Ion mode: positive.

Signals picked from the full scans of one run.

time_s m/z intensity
113 308.068 7.9e1
113 152.057 6.3e1
113 166.059 6.0e1
113 275.004 3.7e1
113 814.201 1.8e1
114 113.967 3.6e1
114 279.089 2.0e1
114 247.119 4.2e1
114 130.967 2.4e1
115 170.041 4.1e1
115 141.966 3.2e1
115 111.022 1.4e1
116 158.962 3.3e1
117 260.148 5.0e1
118 121.068 2.7e1
119 916.226 1.7e1
119 247.122 3.7e1
119 141.961 3.2e1
119 158.006 1.5e1
120 158.960 5.6e1
121 233.144 4.9e1
121 780.246 7.7e1
121 116.075 4.5e1
122 116.073 4.8e1
122 447.178 3.3e1
124 435.187 1.6e1
125 136.070 2.2e1
125 290.161 1.6e1
126 261.132 5.2e1
127 141.959 4.1e1
127 171.027 5.5e1
127 153.019 3.0e1
128 166.084 1.7e1
129 422.091 4.3e1
129 384.000 2.0e1
131 120.086 1.4e1
131 464.041 2.1e1
132 113.967 4.7e1
132 130.971 3.7e1
132 268.096 2.7e1
132 130.054 1.7e1
133 269.091 3.0e1
134 464.065 1.8e1
135 574.099 1.5e1
135 358.181 3.8e1
136 351.091 5.0e1
136 151.100 2.4e1
136 160.075 1.8e1
136 515.245 1.4e1
136 296.115 3.4e1
137 166.084 2.7e1
137 347.174 2.5e1
137 109.030 1.6e1
139 189.118 7.5e1
139 128.955 4.5e1
139 388.200 3.8e1
140 286.127 6.6e1
141 283.120 7.6e1
141 113.970 4.9e1
143 130.968 5.1e1
143 217.149 8.0e1
143 179.046 4.8e1
143 166.082 2.4e1
144 376.153 2.2e1
144 158.961 7.0e1
145 121.088 1.5e1
146 141.960 4.1e1
146 187.057 3.3e1
147 215.131 2.5e1
148 114.974 1.4e1
149 434.128 4.9e1
149 452.141 5.1e1
153 149.060 8.2e1
153 103.059 6.7e1
153 107.052 3.8e1
154 188.036 2.3e1
154 745.301 6.5e1
155 137.060 6.7e1
155 379.139 4.1e1
155 128.953 3.8e1
155 111.023 2.0e1
155 171.029 1.8e1
155 745.309 5.2e1
155 141.961 3.6e1
155 339.086 1.5e1
156 344.064 5.2e1
156 338.087 8.2e1
156 206.039 3.2e1
156 186.958 2.4e1
157 102.020 1.5e1
158 252.064 2.5e1
158 215.129 2.0e1
158 155.032 4.2e1
159 422.131 3.4e1
159 249.119 5.8e1
159 261.037 4.9e1
159 195.117 3.5e1
159 130.012 1.5e1
161 141.960 3.5e1
162 202.101 7.3e1
162 242.092 6.2e1
163 221.118 6.4e1
163 422.135 6.3e1
163 132.107 1.8e1
164 290.164 3.5e1
164 304.172 2.0e1
164 279.121 6.7e1
165 128.954 3.8e1
165 171.025 2.8e1
165 228.125 1.4e1
165 114.975 1.4e1
165 113.966 4.6e1
166 330.986 3.6e1
166 254.074 2.9e1
166 158.080 2.6e1
167 243.125 3.0e1
167 516.196 3.7e1
168 111.026 1.7e1
168 186.954 2.4e1
171 159.030 6.0e1
171 330.976 2.8e1
171 259.036 8.1e1
173 189.119 6.1e1
173 158.003 3.0e1
174 102.019 1.8e1
174 128.957 3.6e1
174 347.174 1.6e1
175 363.143 4.3e1
175 185.161 1.5e1
175 476.140 4.3e1
175 179.124 1.6e1
176 319.121 8.2e1
176 328.176 2.6e1
176 342.196 7.9e1
176 243.127 7.7e1
176 335.094 5.0e1
176 168.062 3.1e1
179 128.954 4.3e1
179 158.005 3.2e1
180 130.970 4.5e1
182 113.967 5.6e1
182 158.959 8.1e1
183 302.191 4.9e1
184 206.041 6.0e1
185 130.973 4.1e1
186 274.168 2.3e1
186 111.022 2.2e1
187 757.116 8.2e1
188 116.076 1.6e1
189 886.138 5.3e1
189 887.129 2.5e1
189 701.115 4.7e1
189 102.018 1.6e1
191 146.061 6.4e1
191 192.059 2.9e1
192 209.085 2.6e1
192 303.130 3.7e1
193 207.059 4.9e1
193 231.057 2.8e1
193 141.960 4.2e1
193 243.163 1.6e1
193 158.084 1.4e1
194 411.061 3.9e1
194 787.124 3.7e1
194 237.117 6.5e1
196 727.145 3.9e1
197 265.133 2.5e1
197 338.070 7.3e1
197 390.168 1.6e1
199 237.070 1.9e1
199 441.070 4.7e1
199 464.159 2.7e1
199 205.084 2.0e1
200 128.954 4.4e1
200 186.954 2.2e1
201 130.969 4.9e1
201 757.142 4.5e1
201 222.107 1.9e1
201 730.104 6.4e1
202 600.131 2.4e1
202 581.109 5.2e1
203 141.962 3.4e1
203 114.096 2.9e1
204 599.117 5.6e1
204 158.005 3.2e1
204 743.133 2.4e1
205 259.106 4.7e1
205 102.019 1.8e1
207 303.130 2.9e1
209 158.961 8.4e1
210 279.128 4.3e1
210 158.002 3.1e1
210 344.159 2.1e1
210 115.971 1.8e1
212 259.100 3.7e1
212 186.953 3.0e1
212 457.085 6.3e1
212 530.218 2.1e1
212 112.966 1.4e1
213 334.017 6.2e1
213 117.094 6.1e1
213 127.079 5.9e1
213 743.134 5.0e1
214 262.098 3.5e1
215 293.104 5.4e1
216 695.021 1.7e1
216 112.019 1.4e1
216 608.057 6.8e1
216 1214.087 6.3e1
216 607.560 5.5e1
216 634.005 4.0e1
216 597.104 3.7e1
216 675.028 1.4e1
217 338.532 2.4e1
217 377.161 2.1e1
217 481.084 1.6e1
218 130.159 2.7e1
219 141.960 3.4e1
219 565.111 2.4e1
220 449.084 6.6e1
220 728.150 2.0e1
220 158.007 3.1e1
221 452.142 4.7e1
221 393.117 2.1e1
221 147.047 4.1e1
221 128.952 3.3e1
222 419.130 2.0e1
222 111.023 2.9e1
222 317.201 1.7e1
222 644.258 1.5e1
222 369.117 1.5e1
222 645.231 1.5e1
223 616.217 4.2e1
224 437.169 6.4e1
224 186.955 2.8e1
225 668.305 1.9e1
226 128.956 3.7e1
226 667.793 2.7e1
227 680.014 6.3e1
227 681.016 6.0e1
227 407.144 4.3e1
227 318.019 2.0e1
227 345.191 1.7e1
227 339.034 1.4e1
228 597.098 7.1e1
228 608.554 6.1e1
228 607.552 6.0e1
228 1795.190 5.1e1
228 1217.076 4.2e1
228 1796.168 4.2e1
228 360.196 2.4e1
228 675.023 1.9e1
228 635.021 5.9e1
228 614.087 5.5e1
228 1183.150 4.6e1
228 1794.139 4.4e1
228 1185.112 2.7e1
228 1745.248 2.3e1
229 629.084 2.5e1
229 1193.187 1.7e1
230 727.150 7.6e1
230 473.213 3.9e1
230 177.055 2.4e1
230 619.059 3.0e1
231 614.101 5.2e1
231 634.013 7.2e1
231 1742.270 5.3e1
231 597.103 4.4e1
231 989.209 1.5e1
232 246.183 4.4e1
232 207.133 3.7e1
232 600.074 3.5e1
232 302.194 2.4e1
232 1727.282 2.1e1
233 592.065 3.7e1
233 1185.130 1.7e1
233 1129.181 8.0e1
233 341.129 4.7e1
234 588.098 3.0e1
235 524.121 8.1e1
235 386.112 4.1e1
235 633.090 8.4e1
235 645.082 1.9e1
236 649.070 3.6e1
236 609.095 7.8e1
238 130.966 4.1e1
238 114.973 1.4e1
238 641.229 3.2e1
238 177.055 2.9e1
239 186.955 3.2e1
239 175.145 7.5e1
239 141.963 3.3e1
239 102.020 1.5e1
240 355.055 3.2e1
240 128.954 3.0e1
241 592.206 2.8e1
241 380.179 2.1e1
242 610.217 7.2e1
242 191.140 6.5e1
242 442.108 4.9e1
242 451.097 1.7e1
243 619.026 7.6e1
243 403.218 1.6e1
243 592.066 6.4e1
243 569.252 4.9e1
243 584.079 2.4e1
243 659.031 1.5e1
244 1746.187 5.4e1
244 445.093 4.8e1
244 603.067 4.7e1
244 1520.129 5.8e1
244 1152.190 4.4e1
244 569.740 3.7e1
245 478.537 1.8e1
246 701.032 7.6e1
246 435.984 4.6e1
246 481.948 2.8e1
246 293.049 4.7e1
247 610.216 6.9e1
247 595.121 4.3e1
247 579.100 1.4e1
247 151.038 7.8e1
247 447.060 3.1e1
248 158.963 6.4e1
248 883.843 1.5e1
249 691.261 3.4e1
249 130.970 4.4e1
249 664.029 3.0e1
250 1182.110 7.4e1
250 618.010 6.3e1
250 619.020 4.6e1
250 588.088 3.6e1
250 445.087 3.3e1
250 1749.189 1.6e1
250 565.871 2.7e1
251 700.305 1.8e1
252 159.101 3.6e1
253 634.169 6.1e1
253 186.955 2.1e1
253 177.052 3.6e1
253 577.113 3.3e1
254 128.956 3.5e1
254 617.087 2.9e1
254 186.953 2.5e1
254 757.150 4.5e1
254 111.024 3.2e1
255 332.102 5.2e1
256 151.038 2.5e1
256 449.085 3.7e1
257 650.030 4.7e1
257 633.078 4.0e1
257 619.073 2.9e1
259 918.301 2.2e1
260 111.023 2.7e1
261 535.111 4.6e1
261 593.104 4.7e1
261 579.132 3.1e1
261 608.927 2.0e1
262 611.121 6.8e1
262 737.084 4.6e1
262 741.134 3.4e1
262 158.003 2.9e1
262 141.961 3.2e1
262 209.074 1.7e1
263 197.076 7.3e1
263 105.036 4.6e1
263 427.009 2.8e1
263 536.187 6.7e1
263 1514.255 2.0e1
264 771.144 6.0e1
264 202.085 2.2e1
264 665.044 2.0e1
265 786.123 5.6e1
265 628.426 4.9e1
265 820.133 4.6e1
265 649.094 2.4e1
265 1272.204 1.9e1
265 801.117 6.5e1
265 840.051 4.1e1
265 1464.141 3.9e1
265 664.031 2.9e1
265 821.113 2.3e1
265 177.054 2.0e1
266 679.043 8.4e1
266 752.969 2.0e1
267 155.034 2.6e1
267 339.056 2.6e1
267 248.963 1.8e1
267 804.356 4.1e1
268 249.103 5.9e1
268 209.077 2.5e1
269 737.024 6.8e1
269 736.679 6.5e1
269 593.104 5.5e1
269 577.111 5.1e1
269 496.181 8.1e1
269 737.340 4.9e1
269 158.002 3.3e1
269 581.112 2.4e1
269 461.170 1.6e1
